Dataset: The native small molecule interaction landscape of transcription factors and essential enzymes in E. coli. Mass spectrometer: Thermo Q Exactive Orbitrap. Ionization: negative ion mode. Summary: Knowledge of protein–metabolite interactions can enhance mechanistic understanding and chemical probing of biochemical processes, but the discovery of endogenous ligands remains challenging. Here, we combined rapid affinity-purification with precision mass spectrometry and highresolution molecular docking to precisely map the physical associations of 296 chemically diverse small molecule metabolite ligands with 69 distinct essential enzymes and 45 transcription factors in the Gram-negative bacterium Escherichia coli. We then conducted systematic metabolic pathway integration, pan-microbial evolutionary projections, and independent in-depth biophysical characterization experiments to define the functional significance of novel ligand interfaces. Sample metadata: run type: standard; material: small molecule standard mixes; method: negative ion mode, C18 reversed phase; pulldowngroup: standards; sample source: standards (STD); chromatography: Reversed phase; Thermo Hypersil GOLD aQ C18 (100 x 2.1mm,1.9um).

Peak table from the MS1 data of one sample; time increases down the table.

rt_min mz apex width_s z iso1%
6.28 746.797 1.4e5 95 - -
6.30 533.875 3.0e5 125 - -
6.30 490.858 1.6e5 107 - -
6.30 588.846 1.2e5 116 - -
6.30 680.808 1.2e5 79 - -
6.30 617.841 1.2e5 83 - -
6.38 808.767 1.6e5 91 - -
6.41 290.940 2.3e5 135 - -
6.41 509.420 1.9e5 17 1 41
6.43 267.233 2.8e5 12 1 23
6.46 385.314 1.3e5 57 - -
6.47 341.269 1.4e5 12 - -
6.50 423.233 1.7e5 7 - -
6.50 601.133 1.6e5 7 - -
6.50 365.235 1.3e5 6 - -
6.50 519.141 1.2e5 6 - -
6.52 255.232 1.3e8 7 1 17
6.52 385.190 7.4e6 7 1 19
6.52 369.212 3.6e6 7 1 27
6.52 515.148 2.8e6 7 1 19
6.52 499.170 2.4e6 6 1 30
6.52 483.193 1.1e6 6 1 45
6.52 629.128 7.5e5 8 1 35
6.52 323.220 7.2e5 6 1 17
6.52 469.213 6.1e5 7 1 45
6.52 645.106 6.1e5 7 1 23
6.52 453.177 5.7e5 7 1 20
6.52 595.424 3.8e5 6 1 39
6.52 270.110 3.7e5 7 - -
6.52 613.150 3.7e5 8 1 55
6.52 437.200 2.8e5 7 - -
6.52 357.195 2.7e5 6 - -
6.52 355.233 2.6e5 7 1 32
6.52 341.218 2.6e5 8 - -
6.52 583.135 2.6e5 7 - -
6.52 759.085 2.1e5 6 - -
6.52 567.158 2.1e5 7 - -
6.52 725.382 2.0e5 5 - -
6.52 389.183 2.0e5 8 - -
6.52 471.175 2.0e5 8 - -
